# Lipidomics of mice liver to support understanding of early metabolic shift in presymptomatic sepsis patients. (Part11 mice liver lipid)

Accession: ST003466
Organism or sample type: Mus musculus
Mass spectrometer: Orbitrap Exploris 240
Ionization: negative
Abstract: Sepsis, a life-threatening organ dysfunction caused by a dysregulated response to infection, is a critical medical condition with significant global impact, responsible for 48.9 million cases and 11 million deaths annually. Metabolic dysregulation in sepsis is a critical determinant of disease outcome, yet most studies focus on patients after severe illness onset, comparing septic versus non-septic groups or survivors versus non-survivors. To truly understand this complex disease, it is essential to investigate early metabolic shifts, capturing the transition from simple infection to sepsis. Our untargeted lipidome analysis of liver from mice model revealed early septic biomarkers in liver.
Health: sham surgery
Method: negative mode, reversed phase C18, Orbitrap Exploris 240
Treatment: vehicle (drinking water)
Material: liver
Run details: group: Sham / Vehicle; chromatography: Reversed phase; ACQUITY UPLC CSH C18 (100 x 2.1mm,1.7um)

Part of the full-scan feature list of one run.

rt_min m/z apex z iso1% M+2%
9.28 299.919 1.1e5 - - -
9.28 263.889 1.0e5 - - -
9.28 307.937 1.0e5 - - -
9.28 209.834 9.9e4 - - -
9.28 885.547 9.8e4 - - -
9.28 522.194 9.2e4 - - -
9.28 252.927 8.8e4 - - -
9.28 367.906 8.5e4 - - -
9.30 792.546 8.6e4 - - -
9.31 790.539 5.5e5 - - -
9.31 855.594 3.6e5 1 33 -
9.31 252.997 2.7e5 - - -
9.31 922.578 8.4e4 1 63 -
9.32 204.974 2.4e5 - - -
9.34 791.542 2.6e5 - - -
9.34 211.949 1.0e5 - - -
9.35 494.245 3.2e5 - - -
9.35 1138.498 1.3e5 - - -
9.35 724.528 8.8e4 1 56 -
9.35 1087.489 8.6e4 - - -
9.37 1008.474 1.2e5 - - -
9.37 774.543 8.5e4 1 64 -
9.38 698.512 2.6e5 1 43 -
9.38 1020.499 1.2e5 - - -
9.39 920.557 1.1e5 - - -
9.40 987.547 1.1e5 - - -
9.41 1064.491 3.2e5 1 58 32
9.41 1085.128 2.6e5 - - -
9.41 1132.479 2.0e5 1 79 -
9.41 956.523 1.9e5 1 78 32
9.42 862.534 5.4e5 1 44 34
9.42 888.537 3.8e5 1 72 30
9.42 1087.128 3.0e5 1 70 40
9.42 1060.482 1.3e5 1 50 -
9.42 950.509 1.2e5 - - -
9.42 946.504 1.1e5 - - -
9.42 941.494 9.8e4 1 51 -
9.42 932.521 8.9e4 - - -
9.42 1096.508 7.9e4 - - -
9.43 821.565 3.9e5 1 48 15
9.43 995.502 1.5e5 - - -
9.43 825.472 1.3e5 1 57 -
9.43 942.556 1.3e5 - - -
9.43 954.505 1.1e5 1 50 -
9.43 1010.553 9.9e4 - - -
9.43 222.028 8.8e4 - - -
9.43 1122.452 8.8e4 1 62 -
9.44 918.555 3.0e5 1 64 -
9.44 924.509 2.8e5 - - -
9.44 1086.129 2.7e5 - - -
9.44 744.552 9.5e4 - - -
9.44 805.500 9.5e4 - - -
9.45 966.550 2.0e5 1 50 -
9.45 940.490 1.6e5 - - -
9.45 1018.494 1.5e5 1 84 -
9.45 993.498 1.3e5 - - -
9.45 991.509 1.2e5 - - -
9.45 1034.537 1.1e5 - - -
9.45 822.153 1.1e5 1 48 -
9.45 1048.515 7.9e4 - - -
9.46 941.553 4.2e5 - - -
9.46 1070.508 3.8e5 1 55 20
9.47 907.207 4.5e5 1 88 72
9.47 930.520 1.8e5 1 50 -
9.47 925.513 1.5e5 - - -
9.47 951.519 1.0e5 - - -
9.47 313.054 9.9e4 - - -
9.47 889.197 9.9e4 1 76 -
9.47 842.590 9.9e4 - - -
9.47 1011.194 8.5e4 - - -
9.47 222.985 8.2e4 - - -
9.48 992.494 2.1e5 - - -
9.48 1004.526 1.9e5 - - -
9.48 933.215 1.6e5 1 66 72
9.48 1200.468 1.2e5 - - -
9.48 1086.483 1.1e5 - - -
9.48 863.163 9.2e4 1 79 51
9.48 1024.511 8.2e4 1 61 -
9.48 1009.479 8.2e4 - - -
9.50 990.167 2.6e5 1 73 57
9.50 921.150 1.7e5 - - -
9.50 923.149 1.5e5 1 48 -
9.51 980.133 3.7e5 1 77 102
9.51 1021.199 3.0e5 1 89 76
9.51 972.106 2.7e5 1 60 47
9.51 970.108 2.3e5 1 84 -
9.51 215.868 2.1e5 - - -
9.51 205.840 1.6e5 - - -
9.51 1007.125 1.5e5 1 78 60
9.51 1006.124 1.3e5 - - -
9.51 1063.489 1.1e5 - - -
9.51 876.145 1.0e5 - - -
9.51 205.988 9.8e4 - - -
9.51 818.567 9.2e4 1 58 -
9.51 877.143 9.0e4 - - -
9.51 750.543 8.2e4 - - -
9.51 1139.500 8.1e4 - - -
9.52 434.871 9.4e4 - - -
9.53 970.202 8.9e4 1 91 75
9.54 943.183 2.2e5 1 82 98
9.54 1024.200 1.6e5 - - -
9.54 207.837 1.2e5 - - -
9.55 219.845 2.7e5 - - -
9.55 922.150 1.5e5 - - -
9.55 977.170 1.4e5 1 79 77
9.55 310.931 1.2e5 - - -
9.55 508.876 9.0e4 - - -
9.56 440.889 1.7e5 - - -
9.56 913.582 1.7e5 1 56 -
9.56 875.145 1.1e5 - - -
9.56 378.918 9.0e4 - - -
9.58 801.127 1.0e5 1 73 -
9.59 766.539 3.1e5 1 44 -
9.61 661.369 1.9e5 1 49 73
9.61 788.545 1.7e5 - - -
9.61 1042.511 1.3e5 1 46 38
9.61 1182.494 1.1e5 - - -
9.62 671.398 3.9e5 1 40 41
9.62 681.427 2.8e5 1 48 -
9.62 976.521 9.0e4 - - -
9.63 991.569 2.8e5 - - -
9.63 203.087 2.3e5 - - -
9.63 1026.161 2.0e5 1 88 62
9.63 1050.455 1.5e5 - - -
9.63 608.506 1.3e5 1 33 -
9.63 595.101 1.2e5 - - -
9.63 1007.545 1.1e5 - - -
9.63 1115.511 9.4e4 - - -
9.63 981.227 8.9e4 1 97 95
9.63 697.491 8.6e4 - - -
9.64 595.487 2.4e5 1 41 17
9.64 1120.523 1.9e5 1 59 -
9.64 536.504 1.6e5 1 51 -
9.64 621.521 1.4e5 1 55 -
9.64 988.567 1.2e5 - - -
9.64 1068.510 1.2e5 - - -
9.64 861.535 1.1e5 - - -
9.64 970.574 1.0e5 - - -
9.65 912.549 2.5e5 - - -
9.65 696.486 1.2e5 - - -
9.65 1036.559 9.4e4 - - -
9.66 491.359 2.9e5 - - -
9.66 974.522 1.8e5 - - -
9.66 953.517 1.4e5 - - -
9.66 201.071 1.2e5 - - -
9.67 1052.535 4.6e5 - - -
9.67 906.556 3.8e5 1 65 -
9.67 1016.567 1.5e5 1 54 -
9.67 1328.050 1.5e5 1 82 40
9.67 743.139 9.8e4 1 70 -
9.67 853.535 9.6e4 - - -
9.67 1084.554 8.6e4 - - -
9.68 855.486 1.2e5 - - -
9.68 928.523 1.2e5 - - -
9.69 888.504 3.3e5 - - -
9.69 1085.128 3.1e5 1 105 100
9.69 871.581 2.7e5 - - -
9.69 938.552 2.5e5 1 85 -
9.69 1059.566 1.4e5 - - -
9.69 855.702 1.3e5 - - -
9.69 936.470 1.2e5 1 60 94
9.69 1045.518 9.9e4 1 67 -
9.69 977.471 9.9e4 - - -
9.70 952.513 2.8e5 - - -
9.70 968.571 2.2e5 - - -
9.70 875.509 1.8e5 - - -
9.70 914.550 1.4e5 - - -
9.70 593.122 1.3e5 - - -
9.70 855.509 9.1e4 - - -
9.70 1004.458 8.9e4 - - -
9.70 908.558 8.5e4 - - -
9.70 594.123 8.2e4 - - -
9.71 848.497 2.7e5 - - -
9.71 847.564 1.5e5 - - -
9.71 461.116 1.4e5 - - -
9.71 1006.538 1.4e5 - - -
9.71 1013.089 1.3e5 1 101 102
9.71 492.361 1.2e5 - - -
9.71 1000.523 1.2e5 - - -
9.71 203.074 1.1e5 - - -
9.71 833.600 1.0e5 - - -
9.72 989.488 2.6e5 1 48 -
9.72 889.508 1.8e5 - - -
9.74 874.500 2.3e5 - - -
9.74 905.523 1.6e5 - - -
9.74 297.047 1.2e5 - - -
9.74 895.155 1.2e5 - - -
9.74 935.465 1.1e5 - - -
9.74 975.529 1.1e5 - - -
9.74 1041.523 1.1e5 - - -
9.74 1016.087 8.8e4 - - -
9.74 449.312 8.4e4 - - -
9.75 860.532 3.3e5 - - -
9.75 978.461 9.1e4 1 51 49
9.76 926.514 4.8e5 1 50 -
9.76 910.483 1.7e5 1 51 -
9.76 969.574 1.4e5 - - -
9.76 849.501 1.3e5 1 82 50
9.76 992.572 1.1e5 - - -
9.76 942.486 9.8e4 - - -
9.77 988.484 5.1e5 - - -
9.77 990.566 4.8e5 - - -
9.77 1053.539 3.2e5 1 37 -
9.77 904.520 2.3e5 - - -
9.77 893.156 1.6e5 1 88 -
9.77 994.500 1.2e5 - - -
9.77 913.553 1.2e5 - - -
9.77 972.509 1.1e5 - - -
9.77 1051.460 1.0e5 - - -
9.78 1056.472 1.6e5 1 57 -
9.78 980.536 9.8e4 1 58 -
9.78 996.516 9.0e4 - - -
9.79 1114.507 1.7e5 - - -
9.79 1058.554 1.2e5 - - -
9.80 961.551 9.4e4 - - -
9.81 1072.166 1.6e5 - - -
9.81 512.166 1.2e5 - - -
9.81 1118.442 1.1e5 - - -
9.81 884.542 9.5e4 1 63 -
9.81 776.554 8.9e4 - - -
9.82 1025.160 1.7e5 - - -
9.82 1071.167 1.3e5 - - -
9.82 964.119 1.1e5 - - -
9.82 465.247 1.1e5 - - -
9.83 504.135 1.0e5 1 37 -
9.84 228.960 2.5e5 - - -
9.84 502.138 1.5e5 - - -
9.84 1073.166 1.4e5 1 71 -
9.84 492.109 1.1e5 1 28 -
9.86 963.119 1.4e5 - - -
9.86 965.118 1.2e5 - - -
9.86 977.152 1.0e5 1 80 67
9.86 1037.119 9.9e4 1 95 71
9.86 308.908 9.0e4 - - -
9.87 948.594 1.6e5 1 49 -
9.87 775.549 1.1e5 - - -
9.87 434.872 1.0e5 - - -
9.87 872.564 8.4e4 - - -
9.87 274.960 8.0e4 - - -
9.88 294.885 1.0e5 - - -
9.89 221.842 3.2e5 - - -
9.89 255.822 1.1e5 - - -
9.89 494.106 1.0e5 - - -
9.91 440.889 2.1e5 - - -
9.91 310.931 1.6e5 - - -
9.91 263.889 8.4e4 - - -
9.92 242.943 3.5e5 - - -
9.92 229.920 1.0e5 - - -
9.93 207.837 2.2e5 - - -
9.93 205.840 2.1e5 - - -
9.93 508.876 1.2e5 - - -
9.93 217.866 1.0e5 - - -
9.93 570.846 1.0e5 - - -
9.94 219.845 4.5e5 - - -
9.94 372.901 1.5e5 - - -
9.94 378.918 1.3e5 - - -
9.94 257.819 1.2e5 - - -
9.95 261.892 1.4e5 - - -
9.95 248.900 1.0e5 - - -
9.95 502.859 1.0e5 - - -
9.97 215.868 1.6e5 - - -
9.99 252.997 2.9e5 - - -
9.99 834.526 1.3e5 - - -
9.99 313.054 9.0e4 - - -
10.00 306.937 1.4e5 - - -
10.01 1021.183 9.9e4 - - -
10.01 748.528 8.8e4 1 51 -
10.02 983.206 1.3e5 1 98 82
10.02 565.281 1.0e5 1 39 -
10.02 1019.182 8.2e4 3 131 -
10.03 966.505 1.4e5 - - -
10.03 1226.482 1.2e5 1 66 -
10.03 744.140 1.1e5 - - -
10.04 1018.511 2.1e5 1 51 43
10.04 1164.513 1.2e5 1 69 -
10.04 973.522 8.5e4 - - -
10.05 888.550 4.5e5 - - -
10.05 847.581 3.9e5 - - -
10.05 555.384 1.9e5 - - -
10.05 1158.494 1.8e5 1 89 36
10.05 964.570 1.6e5 1 66 -
10.05 901.586 1.3e5 - - -
10.05 1060.554 1.1e5 1 57 -
10.05 1013.560 1.1e5 - - -
10.05 1112.497 1.1e5 1 75 -
10.05 1034.489 1.0e5 - - -
10.05 1098.530 9.6e4 - - -
10.05 596.102 8.4e4 - - -
10.06 822.562 4.7e5 - - -
10.06 914.552 4.0e5 - - -
10.06 944.570 3.0e5 - - -
10.06 968.572 1.9e5 - - -
10.06 890.550 1.9e5 - - -
10.06 884.558 1.4e5 - - -
10.06 745.138 1.1e5 1 45 -
10.06 904.526 8.6e4 - - -
10.06 830.458 8.4e4 - - -
10.08 249.978 3.4e5 - - -
10.08 1035.563 2.4e5 1 49 23
10.08 235.926 2.4e5 - - -
10.08 743.139 1.7e5 - - -
10.08 239.903 1.4e5 - - -
10.08 1046.516 1.3e5 1 44 37
10.08 522.194 1.2e5 - - -
10.08 1017.523 1.1e5 - - -
10.08 1151.476 1.0e5 - - -
10.08 862.596 1.0e5 1 74 -
10.08 203.082 9.5e4 - - -
10.08 241.947 9.0e4 - - -
10.08 1050.525 8.6e4 1 62 -
10.09 950.524 2.8e5 1 54 -
10.09 1021.516 2.0e5 1 54 -
10.09 992.566 1.6e5 1 69 -
10.09 595.100 1.5e5 - - -
10.09 978.524 1.5e5 1 69 67
10.09 806.105 1.5e5 1 53 -
10.09 1089.506 1.2e5 - - -
10.09 880.141 9.3e4 - - -
10.09 849.588 8.8e4 - - -
10.09 556.388 8.5e4 - - -
10.09 817.158 8.4e4 - - -
10.09 1220.464 8.2e4 - - -
10.09 1011.200 8.0e4 - - -
10.09 597.100 8.0e4 - - -
10.10 1029.539 5.1e5 - - -
10.10 803.105 3.9e5 1 71 66
10.10 883.556 3.4e5 - - -
10.10 889.552 2.2e5 - - -
10.10 956.536 1.7e5 - - -
10.10 203.087 1.7e5 - - -
10.10 608.526 1.4e5 1 41 -
10.10 976.523 1.1e5 1 89 -
10.10 1080.190 9.7e4 1 104 -
10.11 201.071 8.8e4 - - -
10.11 921.150 8.5e4 - - -
10.12 1090.507 3.2e5 1 54 -
10.12 915.560 2.9e5 1 44 -
10.12 848.584 2.2e5 - - -
10.12 945.573 2.0e5 1 51 -
10.12 1034.554 1.8e5 - - -
10.12 952.519 1.2e5 - - -
10.12 1086.498 1.2e5 - - -
10.12 972.521 1.1e5 - - -
10.12 347.020 9.3e4 - - -
10.13 1096.524 3.4e5 1 56 -
10.13 830.508 2.0e5 - - -
10.13 1044.510 1.5e5 1 87 -
10.13 1012.559 1.5e5 - - -
10.13 1007.164 1.4e5 - - -
10.13 770.567 1.0e5 1 72 -
10.13 843.568 8.7e4 - - -
10.13 957.541 8.3e4 - - -
10.14 982.540 2.5e5 1 54 -
10.14 823.564 2.0e5 1 36 -
10.14 891.551 9.3e4 - - -
10.14 1012.201 8.8e4 - - -
10.15 967.569 4.3e5 - - -
10.15 1030.541 1.9e5 - - -
10.15 801.472 8.7e4 - - -
10.16 718.529 1.9e5 1 20 -
10.16 1008.164 1.1e5 1 93 -
10.16 1079.186 9.9e4 - - -
10.16 1102.476 8.0e4 - - -
10.16 967.510 7.9e4 - - -
10.19 239.949 2.2e5 - - -
10.19 225.897 1.9e5 - - -
10.19 784.511 1.6e5 1 52 -
10.19 271.921 1.1e5 - - -
10.19 227.894 8.6e4 - - -
10.19 1035.493 8.5e4 - - -
10.20 204.974 2.2e5 - - -
10.20 271.007 2.0e5 - - -
10.20 954.122 1.1e5 - - -
10.21 254.957 1.6e5 - - -
10.21 924.594 1.3e5 1 53 -
10.21 846.480 1.1e5 1 47 -
10.22 953.122 1.1e5 - - -
10.22 955.121 1.1e5 - - -
10.23 341.049 4.5e5 1 12 -
10.24 288.936 2.2e5 - - -
10.24 1139.151 8.6e4 1 98 105
10.25 294.885 9.8e4 - - -
10.25 248.900 9.6e4 - - -
10.25 434.871 9.5e4 - - -
10.25 248.960 8.7e4 - - -
10.26 378.918 1.2e5 - - -
10.26 508.876 9.9e4 - - -
10.27 242.943 3.5e5 - - -
10.27 310.931 1.6e5 - - -
10.27 570.847 8.5e4 - - -
10.28 257.819 1.3e5 - - -
10.28 255.822 1.0e5 - - -
10.30 219.845 5.6e5 - - -
10.30 221.842 3.4e5 - - -
10.30 207.837 3.0e5 - - -
10.30 215.868 2.7e5 - - -
10.30 205.840 2.7e5 - - -
10.30 261.892 1.9e5 - - -
10.30 229.921 1.8e5 - - -
10.30 217.866 1.8e5 - - -
